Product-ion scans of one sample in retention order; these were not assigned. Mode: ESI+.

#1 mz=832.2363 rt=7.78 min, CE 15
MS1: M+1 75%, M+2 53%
355.0707 / 100 | 281.0523 / 79 | 221.0839 / 47 | 341.0113 / 29 | 267.0007 / 29 | 341.0230 / 28 | 207.0335 / 28 | 356.0723 / 27 | 147.0658 / 26 | 223.0819 / 13
283.0456 / 13 | 282.0478 / 13 | 222.0904 / 12 | 208.0312 / 12 | 326.9632 / 12 | 429.0878 / 11 | 415.0359 / 10 | 268.9945 / 10

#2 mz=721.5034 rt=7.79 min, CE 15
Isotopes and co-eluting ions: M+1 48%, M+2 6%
320.1691 / 100 | 698.3952 / 100 | 103.0413 / 96 | 492.1688 / 83 | 659.8803 / 81 | 176.8769 / 72 | 718.3719 / 70 | 426.8818 / 66 | 666.3355 / 62 | 235.1190 / 55
535.1527 / 55 | 490.9273 / 51 | 198.1812 / 51 | 650.7273 / 47 | 510.7892 / 45 | 698.7370 / 45 | 130.0835 / 43 | 162.8999 / 43

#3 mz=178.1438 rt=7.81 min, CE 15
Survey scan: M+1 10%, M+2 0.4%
165.1391 / 100 | 178.1467 / 42 | 166.1463 / 33 | 125.1086 / 26 | 133.0776 / 24 | 101.0591 / 23 | 161.0274 / 20 | 125.9570 / 19 | 165.1466 / 18 | 178.1413 / 17
111.0931 / 15 | 151.1284 / 15 | 122.9790 / 15 | 109.0754 / 15 | 120.8996 / 15 | 123.0757 / 13 | 158.1519 / 13 | 146.0084 / 11

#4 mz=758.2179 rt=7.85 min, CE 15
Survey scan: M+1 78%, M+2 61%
281.0507 / 100 | 341.0176 / 50 | 147.0661 / 40 | 221.0850 / 38 | 207.0313 / 25 | 282.0548 / 22 | 342.0185 / 22 | 503.1086 / 20 | 283.0483 / 19 | 429.0867 / 18
282.0489 / 18 | 415.0338 / 15 | 355.0675 / 13 | 343.0154 / 11 | 416.0288 / 10 | 326.9648 / 10 | 430.0873 / 8 | 267.0024 / 8

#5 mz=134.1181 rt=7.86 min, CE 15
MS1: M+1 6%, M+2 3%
134.1156 / 100

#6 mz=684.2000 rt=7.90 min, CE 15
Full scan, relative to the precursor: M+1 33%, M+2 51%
341.0166 / 100 | 281.0513 / 67 | 429.0877 / 53 | 221.0853 / 43 | 207.0333 / 37 | 147.0652 / 29 | 342.0175 / 23 | 343.0114 / 22 | 355.0703 / 22 | 430.0927 / 21
266.9962 / 21 | 431.0859 / 13 | 684.2032 / 11 | 324.9815 / 11 | 356.0682 / 11 | 400.9859 / 11 | 431.0780 / 10 | 223.0786 / 10

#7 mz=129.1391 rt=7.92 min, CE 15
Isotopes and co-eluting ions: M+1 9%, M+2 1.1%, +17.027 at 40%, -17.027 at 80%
129.1398 / 100 | 112.0273 / 94

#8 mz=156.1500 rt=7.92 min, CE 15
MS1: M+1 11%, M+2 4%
117.0560 / 100 | 140.1286 / 86

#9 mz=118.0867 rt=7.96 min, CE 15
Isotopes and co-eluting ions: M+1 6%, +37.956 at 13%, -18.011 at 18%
118.0873 / 100 | 115.7869 / 22

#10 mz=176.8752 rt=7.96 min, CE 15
130.0691 / 100 | 103.9585 / 71 | 162.0918 / 67 | 165.1390 / 65 | 131.0714 / 63 | 158.9513 / 57 | 122.0598 / 53 | 120.9814 / 51 | 162.0962 / 49 | 117.0695 / 47
161.0445 / 43 | 149.0728 / 39 | 161.0796 / 39 | 122.9805 / 33 | 132.0813 / 31 | 166.0345 / 31 | 145.0894 / 29

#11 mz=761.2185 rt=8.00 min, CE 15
281.0506 / 100 | 283.0478 / 51 | 282.0522 / 35 | 328.9636 / 31 | 342.0158 / 28 | 341.0197 / 27 | 209.0295 / 26 | 343.0085 / 26 | 221.0845 / 25 | 343.0172 / 23
761.2203 / 21 | 207.0309 / 20 | 431.0876 / 19 | 355.0696 / 18 | 418.0322 / 16 | 160.9021 / 15 | 504.1037 / 13 | 284.0408 / 13

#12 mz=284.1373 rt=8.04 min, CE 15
190.1455 / 100 | 268.3050 / 58 | 190.1396 / 52 | 109.0763 / 51 | 181.1053 / 51 | 128.0623 / 44 | 175.9330 / 40 | 255.0532 / 39 | 100.0769 / 37 | 222.9348 / 37
251.0645 / 36 | 250.9637 / 34 | 112.1100 / 29 | 228.1133 / 27 | 183.0962 / 25 | 109.1006 / 24 | 173.1109 / 24 | 180.1450 / 24

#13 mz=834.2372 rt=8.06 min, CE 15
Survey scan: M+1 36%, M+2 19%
355.0692 / 100 | 356.0693 / 63 | 221.0827 / 60 | 281.0515 / 57 | 283.0523 / 37 | 282.0493 / 31 | 357.0643 / 30 | 222.0847 / 27 | 342.0155 / 23 | 147.0666 / 21
358.0697 / 20 | 343.0179 / 16 | 267.0065 / 15 | 326.9640 / 14 | 415.0326 / 14 | 400.9794 / 12 | 149.0441 / 10 | 417.0361 / 10

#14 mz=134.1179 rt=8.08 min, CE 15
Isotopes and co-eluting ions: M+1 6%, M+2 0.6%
134.1190 / 100 | 112.0537 / 35 | 119.0920 / 27 | 123.0264 / 20 | 119.0381 / 16

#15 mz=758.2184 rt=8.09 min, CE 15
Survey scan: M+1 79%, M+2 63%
281.0504 / 100 | 341.0165 / 45 | 221.0847 / 26 | 147.0659 / 20 | 342.0150 / 17 | 355.0737 / 16 | 326.9634 / 15 | 758.2237 / 14 | 415.0366 / 12 | 503.1039 / 12
266.9996 / 11 | 207.0326 / 10 | 282.0509 / 10 | 283.0515 / 9 | 282.0579 / 7 | 222.0841 / 6 | 148.0692 / 6 | 343.0082 / 6

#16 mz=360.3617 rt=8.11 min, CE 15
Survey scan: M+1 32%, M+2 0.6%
360.3583 / 100 | 268.2975 / 82 | 119.0878 / 17 | 268.3044 / 17 | 314.1867 / 16 | 117.0667 / 14 | 245.1384 / 13 | 279.8256 / 13 | 342.0223 / 12 | 138.0824 / 11
117.0707 / 11 | 248.1663 / 11 | 160.1096 / 10 | 132.0813 / 10 | 274.1829 / 10 | 340.1592 / 10 | 218.9461 / 8 | 236.1084 / 8

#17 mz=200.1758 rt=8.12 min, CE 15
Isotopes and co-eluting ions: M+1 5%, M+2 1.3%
129.1038 / 100 | 111.0927 / 28 | 112.1115 / 15 | 119.0491 / 12 | 130.1044 / 11 | 194.9592 / 9 | 174.1852 / 8 | 128.0628 / 7 | 189.0890 / 7 | 142.0218 / 6
127.0858 / 6 | 147.0491 / 6 | 158.0914 / 5 | 101.0368 / 4

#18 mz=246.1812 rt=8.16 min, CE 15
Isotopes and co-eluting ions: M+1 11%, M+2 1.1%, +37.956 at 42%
117.1055 / 100 | 175.1109 / 40 | 207.0316 / 39 | 239.2989 / 33 | 230.1105 / 30 | 105.0688 / 27 | 116.0846 / 27 | 246.1828 / 25 | 191.0057 / 23 | 124.0742 / 23
119.0616 / 22 | 148.1120 / 22 | 215.1046 / 21 | 222.1026 / 21 | 128.9664 / 20 | 162.1691 / 20 | 177.0838 / 20 | 132.1036 / 19

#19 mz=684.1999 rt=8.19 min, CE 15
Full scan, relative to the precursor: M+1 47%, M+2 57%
341.0166 / 100 | 429.0866 / 32 | 355.0705 / 31 | 207.0319 / 30 | 147.0643 / 28 | 266.9987 / 27 | 343.0161 / 26 | 281.0486 / 25 | 221.0826 / 22 | 342.0124 / 19
324.9867 / 18 | 400.9808 / 16 | 430.0935 / 16 | 342.0235 / 16 | 430.0825 / 14 | 221.0893 / 13 | 684.2050 / 12 | 431.0854 / 12

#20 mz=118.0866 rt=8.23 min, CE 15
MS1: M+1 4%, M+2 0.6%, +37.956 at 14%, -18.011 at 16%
118.0885 / 100

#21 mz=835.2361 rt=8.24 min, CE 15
357.0667 / 100 | 355.0699 / 75 | 281.0509 / 61 | 283.0470 / 58 | 266.9990 / 55 | 356.0699 / 52 | 268.9936 / 48 | 282.0506 / 42 | 221.0838 / 42 | 342.0264 / 27
328.9650 / 23 | 222.0848 / 21 | 207.0335 / 19 | 225.0433 / 19 | 294.3148 / 19 | 833.6252 / 17 | 831.4294 / 16 | 835.2442 / 16

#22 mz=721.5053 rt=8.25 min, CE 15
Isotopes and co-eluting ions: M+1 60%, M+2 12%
309.2092 / 100 | 394.8758 / 24 | 176.8734 / 21 | 512.8372 / 21 | 721.4957 / 19 | 366.7234 / 19 | 170.1068 / 17 | 506.2698 / 16 | 675.8463 / 15 | 706.3995 / 15
255.2350 / 14 | 475.9949 / 14 | 160.9005 / 14 | 192.0421 / 13 | 254.1498 / 13 | 641.4014 / 12 | 177.1391 / 12 | 522.6822 / 12

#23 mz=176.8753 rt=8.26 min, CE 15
132.0822 / 100 | 149.0716 / 73 | 133.0899 / 73 | 160.0857 / 59 | 116.9870 / 56 | 153.0650 / 54 | 131.0868 / 49 | 120.0791 / 46 | 136.0842 / 44 | 150.0740 / 44
148.0753 / 43 | 105.0472 / 37

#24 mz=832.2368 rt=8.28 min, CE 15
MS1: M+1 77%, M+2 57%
355.0685 / 100 | 281.0511 / 86 | 221.0843 / 54 | 356.0692 / 36 | 266.9970 / 29 | 341.0180 / 28 | 207.0321 / 24 | 326.9654 / 16 | 282.0503 / 16 | 147.0682 / 15
429.0865 / 12 | 357.0653 / 11 | 832.2313 / 11 | 283.0495 / 10 | 415.0406 / 10 | 268.9986 / 7 | 400.9848 / 5 | 149.0445 / 5

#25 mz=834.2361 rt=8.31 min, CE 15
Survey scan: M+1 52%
355.0673 / 100 | 281.0504 / 81 | 221.0840 / 70 | 356.0718 / 55 | 357.0675 / 51 | 282.0516 / 38 | 147.0665 / 33 | 283.0463 / 32 | 341.0183 / 28 | 834.2303 / 24
222.0819 / 21 | 266.9986 / 21 | 207.0318 / 20 | 283.0536 / 18 | 356.0627 / 17 | 342.0165 / 15 | 326.9667 / 14 | 834.2477 / 14

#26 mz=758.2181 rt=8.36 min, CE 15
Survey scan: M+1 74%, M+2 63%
281.0504 / 100 | 341.0166 / 43 | 221.0839 / 34 | 147.0661 / 30 | 282.0521 / 26 | 326.9633 / 17 | 415.0373 / 17 | 429.0865 / 15 | 283.0475 / 14 | 355.0673 / 14
207.0345 / 12 | 266.9994 / 11 | 503.1056 / 9 | 342.0128 / 8 | 207.0286 / 7 | 148.0664 / 7 | 430.0897 / 7 | 324.9858 / 7

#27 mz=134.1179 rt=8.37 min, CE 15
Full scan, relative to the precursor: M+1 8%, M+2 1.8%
134.1144 / 100 | 119.0374 / 25 | 113.3737 / 15

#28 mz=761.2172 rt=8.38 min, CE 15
281.0490 / 100 | 283.0506 / 89 | 282.0513 / 56 | 431.0904 / 50 | 147.0651 / 48 | 342.0134 / 36 | 341.0162 / 36 | 207.0314 / 28 | 221.0829 / 26 | 356.0669 / 25
343.0123 / 25 | 281.0577 / 22 | 761.2120 / 20 | 209.0297 / 20 | 148.0658 / 18 | 415.0331 / 18 | 342.0220 / 17 | 208.0294 / 17

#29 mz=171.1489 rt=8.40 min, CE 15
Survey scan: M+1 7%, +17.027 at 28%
158.1008 / 100

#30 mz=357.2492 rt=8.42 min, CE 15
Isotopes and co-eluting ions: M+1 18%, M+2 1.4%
357.2480 / 100 | 229.1558 / 36 | 179.1169 / 15 | 124.0763 / 13 | 207.1154 / 8 | 268.2973 / 7 | 142.0872 / 7 | 168.0910 / 7 | 113.0722 / 6 | 179.1252 / 5
228.1682 / 4 | 242.1500 / 4 | 203.0876 / 4 | 230.1584 / 3 | 152.0700 / 3 | 137.0705 / 3 | 169.0964 / 3 | 224.1363 / 3

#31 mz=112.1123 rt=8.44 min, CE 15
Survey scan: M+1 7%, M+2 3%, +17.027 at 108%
112.1137 / 100 | 100.9685 / 14

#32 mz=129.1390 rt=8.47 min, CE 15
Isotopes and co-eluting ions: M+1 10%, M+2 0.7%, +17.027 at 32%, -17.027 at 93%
112.1104 / 100 | 110.0967 / 31

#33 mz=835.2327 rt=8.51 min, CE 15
281.0515 / 100 | 357.0667 / 100 | 355.0674 / 94 | 356.0711 / 83 | 221.0858 / 70 | 283.0512 / 46 | 222.0872 / 36 | 267.9977 / 35 | 282.0524 / 34 | 207.0329 / 34
358.0699 / 33 | 267.0005 / 30 | 268.9973 / 29 | 147.0669 / 28 | 343.0110 / 25 | 835.2452 / 23 | 223.0818 / 23 | 835.2280 / 20

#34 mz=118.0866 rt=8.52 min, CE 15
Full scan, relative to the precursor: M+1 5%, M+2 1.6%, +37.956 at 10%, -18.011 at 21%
118.0840 / 100 | 118.2858 / 32

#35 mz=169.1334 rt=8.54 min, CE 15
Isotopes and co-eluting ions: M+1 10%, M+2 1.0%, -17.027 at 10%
125.0120 / 100 | 117.0703 / 89 | 150.0407 / 89 | 145.1003 / 73 | 111.0563 / 70 | 145.0749 / 62 | 128.0633 / 51 | 169.1364 / 50 | 127.0533 / 49 | 115.0557 / 43
138.0778 / 43

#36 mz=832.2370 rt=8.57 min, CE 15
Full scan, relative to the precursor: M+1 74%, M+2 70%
355.0692 / 100 | 281.0514 / 76 | 221.0849 / 51 | 356.0690 / 34 | 267.0008 / 23 | 207.0329 / 21 | 341.0182 / 20 | 147.0640 / 15 | 357.0708 / 11 | 326.9646 / 10
266.9940 / 10 | 415.0376 / 10 | 400.9833 / 10 | 357.0619 / 9 | 342.0184 / 9 | 832.2316 / 9 | 283.0455 / 8 | 282.0470 / 8

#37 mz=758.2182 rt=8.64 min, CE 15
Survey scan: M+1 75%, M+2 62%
281.0504 / 100 | 341.0170 / 44 | 147.0661 / 28 | 221.0843 / 25 | 282.0510 / 22 | 326.9634 / 19 | 207.0314 / 19 | 415.0329 / 15 | 342.0183 / 14 | 429.0837 / 13
266.9993 / 13 | 355.0701 / 12 | 503.1057 / 11 | 343.0135 / 11 | 758.2166 / 10 | 324.9863 / 9 | 149.0453 / 9 | 430.0910 / 8

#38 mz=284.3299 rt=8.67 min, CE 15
284.3293 / 100 | 190.1424 / 51 | 108.0795 / 45 | 211.0682 / 43 | 250.9727 / 36 | 225.2451 / 32 | 171.1512 / 31 | 191.1419 / 30 | 184.1699 / 28 | 271.1917 / 25
100.0739 / 25 | 169.0979 / 23 | 111.0565 / 23 | 228.1817 / 22 | 252.9445 / 22 | 185.1068 / 21 | 192.9789 / 21 | 150.0575 / 21

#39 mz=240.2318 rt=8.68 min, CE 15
121.0784 / 100 | 164.1083 / 100 | 240.2332 / 91 | 223.1482 / 64 | 168.0844 / 62 | 105.0696 / 55 | 119.0849 / 53 | 226.1047 / 46 | 122.0983 / 45 | 167.0848 / 42
150.0902 / 41 | 108.0677 / 39 | 177.1042 / 39 | 192.9763 / 39 | 167.1017 / 38 | 173.0959 / 38 | 124.0803 / 38 | 108.0416 / 35

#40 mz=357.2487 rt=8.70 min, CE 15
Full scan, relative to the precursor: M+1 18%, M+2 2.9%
357.2491 / 100 | 229.1542 / 32 | 179.1184 / 12 | 207.1121 / 12 | 268.2992 / 9 | 168.0887 / 8 | 270.1840 / 7 | 113.0709 / 7 | 124.0752 / 7 | 230.1589 / 5
152.0714 / 5 | 142.0852 / 4 | 130.0886 / 4 | 197.1307 / 3 | 112.1133 / 3 | 142.0915 / 3 | 163.1238 / 3 | 230.1653 / 3

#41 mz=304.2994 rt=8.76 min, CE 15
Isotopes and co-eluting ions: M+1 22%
212.2363 / 100 | 304.2983 / 62 | 212.2416 / 36 | 262.1811 / 22 | 272.1680 / 14 | 213.2375 / 12 | 216.1199 / 9 | 290.1729 / 8 | 229.1272 / 7 | 213.2434 / 6
188.1074 / 6 | 123.0560 / 6 | 114.0903 / 5 | 106.0300 / 5 | 289.2023 / 5 | 204.0987 / 5 | 260.1637 / 5 | 168.0813 / 5

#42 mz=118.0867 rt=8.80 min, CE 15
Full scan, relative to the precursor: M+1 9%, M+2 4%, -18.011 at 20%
103.3032 / 100

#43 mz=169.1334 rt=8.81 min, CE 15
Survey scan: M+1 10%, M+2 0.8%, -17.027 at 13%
169.1306 / 100 | 123.0905 / 79 | 100.0783 / 63 | 123.0679 / 56 | 151.1255 / 56 | 135.0545 / 49 | 157.0849 / 49 | 155.0551 / 47 | 153.0769 / 44 | 125.0413 / 42
152.0591 / 35

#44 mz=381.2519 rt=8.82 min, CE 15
211.1799 / 100 | 138.1278 / 99 | 240.2337 / 91 | 325.9904 / 86 | 192.0898 / 82 | 309.0824 / 74 | 268.1694 / 71 | 155.0844 / 67 | 341.0126 / 65 | 163.0493 / 63
341.1559 / 61 | 242.1278 / 60 | 246.1837 / 54 | 365.9966 / 54 | 181.0901 / 50 | 340.1498 / 50 | 154.0861 / 48 | 179.9454 / 48

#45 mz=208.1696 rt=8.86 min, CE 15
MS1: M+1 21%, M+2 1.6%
192.1383 / 100 | 208.1694 / 79 | 178.1237 / 49 | 193.1467 / 31 | 176.1057 / 24 | 162.0920 / 19 | 193.1705 / 6 | 136.0753 / 6 | 194.1473 / 6 | 205.9517 / 5
177.1170 / 4 | 165.1136 / 4 | 181.1703 / 4

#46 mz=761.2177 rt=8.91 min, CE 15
282.0511 / 100 | 283.0480 / 94 | 343.0165 / 62 | 281.0496 / 59 | 341.0156 / 53 | 147.0661 / 48 | 281.0568 / 47 | 221.0827 / 26 | 342.0202 / 26 | 355.0695 / 21
207.0317 / 20 | 505.1038 / 18 | 327.9669 / 18 | 761.2259 / 17 | 328.9634 / 17 | 209.0308 / 17 | 506.0963 / 15 | 222.0875 / 15

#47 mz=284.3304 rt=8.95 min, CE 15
284.3286 / 100 | 255.1117 / 12 | 150.0946 / 12 | 196.0819 / 10 | 222.9361 / 10 | 198.1308 / 9 | 240.1743 / 9 | 174.0903 / 9 | 130.0870 / 8 | 245.1786 / 8
100.0752 / 8 | 112.1153 / 8 | 182.0997 / 7 | 190.1411 / 7 | 227.1778 / 7 | 240.2370 / 7 | 184.1622 / 7 | 266.9966 / 7

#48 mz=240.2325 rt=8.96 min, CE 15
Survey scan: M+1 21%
146.0585 / 100 | 121.0751 / 96 | 195.1161 / 93 | 149.0717 / 79 | 224.0950 / 78 | 196.1115 / 76 | 182.0949 / 67 | 187.8831 / 67 | 140.9700 / 56 | 156.1039 / 54
146.0831 / 52 | 139.1141 / 50 | 201.0527 / 50 | 122.0777 / 48 | 148.0847 / 43 | 160.1064 / 43 | 170.0956 / 43 | 207.0345 / 43

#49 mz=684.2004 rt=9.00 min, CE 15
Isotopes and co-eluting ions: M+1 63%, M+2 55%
341.0185 / 100 | 429.0859 / 48 | 355.0696 / 41 | 281.0491 / 35 | 342.0164 / 35 | 207.0327 / 31 | 221.0840 / 31 | 266.9996 / 24 | 147.0666 / 17 | 400.9832 / 16
431.0833 / 16 | 430.0815 / 14 | 324.9870 / 13 | 429.0952 / 13 | 343.0134 / 11 | 356.0742 / 11 | 343.0214 / 11 | 430.0965 / 10

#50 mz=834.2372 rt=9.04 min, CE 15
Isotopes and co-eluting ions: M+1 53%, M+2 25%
355.0693 / 100 | 281.0502 / 85 | 357.0669 / 65 | 356.0693 / 61 | 266.9990 / 52 | 221.0838 / 48 | 282.0510 / 33 | 147.0649 / 29 | 222.0854 / 24 | 341.0176 / 21
207.0334 / 19 | 834.2451 / 17 | 358.0694 / 15 | 223.0797 / 14 | 417.0305 / 13 | 416.0354 / 13 | 342.0229 / 12 | 267.9964 / 11

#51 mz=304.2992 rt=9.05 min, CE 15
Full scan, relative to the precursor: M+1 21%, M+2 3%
212.2369 / 100 | 304.3012 / 63 | 213.2372 / 14 | 272.1635 / 14 | 250.9706 / 12 | 178.9670 / 12 | 262.1842 / 11 | 190.1207 / 10 | 110.0634 / 9 | 200.1088 / 8
134.1206 / 7 | 265.0224 / 7 | 198.1128 / 7 | 288.1618 / 7 | 262.1743 / 7 | 290.1768 / 7 | 119.0877 / 7 | 163.0625 / 7

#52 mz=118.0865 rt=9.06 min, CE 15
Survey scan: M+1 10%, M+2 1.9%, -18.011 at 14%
103.0551 / 100 | 118.0884 / 89 | 102.4746 / 43

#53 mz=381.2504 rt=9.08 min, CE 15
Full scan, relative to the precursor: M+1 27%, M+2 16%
240.2343 / 100 | 211.1799 / 65 | 228.1878 / 49 | 342.0204 / 47 | 213.1101 / 41 | 347.1997 / 40 | 337.1512 / 37 | 353.0840 / 37 | 155.0164 / 36 | 212.1084 / 34
237.1273 / 33 | 152.0645 / 29 | 194.0605 / 29 | 117.0687 / 28 | 324.9861 / 27 | 264.2391 / 26 | 364.2892 / 26 | 133.0661 / 25

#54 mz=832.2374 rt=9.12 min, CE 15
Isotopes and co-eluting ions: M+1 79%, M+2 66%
355.0697 / 100 | 281.0509 / 79 | 221.0839 / 46 | 356.0704 / 31 | 341.0175 / 30 | 266.9990 / 28 | 147.0659 / 22 | 207.0326 / 19 | 415.0363 / 12 | 400.9869 / 12
342.0175 / 12 | 282.0511 / 11 | 357.0631 / 10 | 832.2401 / 10 | 429.0884 / 8 | 267.9987 / 7 | 222.0852 / 7 | 283.0529 / 6

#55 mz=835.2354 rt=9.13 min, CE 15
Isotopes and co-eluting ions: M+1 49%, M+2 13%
355.0688 / 100 | 281.0506 / 86 | 282.0519 / 77 | 356.0711 / 76 | 357.0665 / 71 | 221.0835 / 70 | 147.0667 / 50 | 343.0131 / 35 | 341.0193 / 32 | 268.9968 / 29
835.2439 / 29 | 283.0472 / 25 | 417.0364 / 24 | 266.9955 / 24 | 267.0031 / 23 | 223.0785 / 22 | 267.9964 / 22 | 207.0316 / 22

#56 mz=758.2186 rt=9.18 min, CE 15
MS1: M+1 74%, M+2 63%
281.0514 / 100 | 341.0169 / 49 | 282.0532 / 27 | 147.0656 / 25 | 221.0841 / 22 | 207.0329 / 21 | 326.9657 / 18 | 415.0367 / 18 | 503.1055 / 14 | 429.0893 / 12
342.0161 / 11 | 355.0711 / 10 | 356.0706 / 10 | 431.0842 / 9 | 266.9978 / 8 | 283.0507 / 8 | 282.0450 / 8 | 416.0295 / 7

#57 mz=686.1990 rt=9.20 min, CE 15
342.0166 / 100 | 341.0159 / 82 | 221.0825 / 80 | 431.0857 / 75 | 266.9995 / 72 | 343.0181 / 72 | 429.0882 / 55 | 355.0733 / 46 | 281.0488 / 41 | 357.0664 / 39
356.0711 / 33 | 147.0657 / 32 | 208.0355 / 31 | 223.0865 / 28 | 341.0241 / 26 | 267.9977 / 25 | 222.0891 / 23 | 207.0337 / 23

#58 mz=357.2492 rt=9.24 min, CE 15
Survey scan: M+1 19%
357.2490 / 100 | 229.1541 / 31 | 142.0858 / 11 | 179.1181 / 10 | 270.1801 / 7 | 124.0763 / 7 | 230.1566 / 7 | 242.1477 / 7 | 168.0910 / 5 | 268.3018 / 5
113.0726 / 5 | 156.1029 / 5 | 207.1156 / 4 | 298.1750 / 4 | 207.1087 / 4 | 224.1379 / 4 | 231.1620 / 3 | 180.1220 / 2

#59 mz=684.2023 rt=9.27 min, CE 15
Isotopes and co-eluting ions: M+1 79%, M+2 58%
341.0178 / 100 | 429.0885 / 46 | 221.0842 / 42 | 207.0320 / 40 | 355.0706 / 39 | 342.0217 / 30 | 147.0661 / 24 | 281.0471 / 19 | 430.0904 / 19 | 266.9990 / 18
431.0887 / 18 | 343.0133 / 16 | 281.0544 / 14 | 282.0527 / 13 | 400.9860 / 12 | 149.0461 / 11 | 356.0695 / 11 | 342.0150 / 10

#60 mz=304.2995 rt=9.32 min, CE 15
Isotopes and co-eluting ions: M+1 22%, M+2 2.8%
304.2989 / 100 | 212.2374 / 74 | 262.1824 / 10 | 213.2435 / 10 | 290.1730 / 7 | 191.1248 / 7 | 272.1683 / 7 | 203.0959 / 6 | 299.8096 / 6 | 248.9881 / 5
250.0572 / 5 | 230.1572 / 5 | 112.1095 / 5 | 152.0517 / 5 | 122.0099 / 5 | 191.1201 / 5 | 214.1279 / 5 | 272.1591 / 5

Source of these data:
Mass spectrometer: Waters SYNAPT G2-S
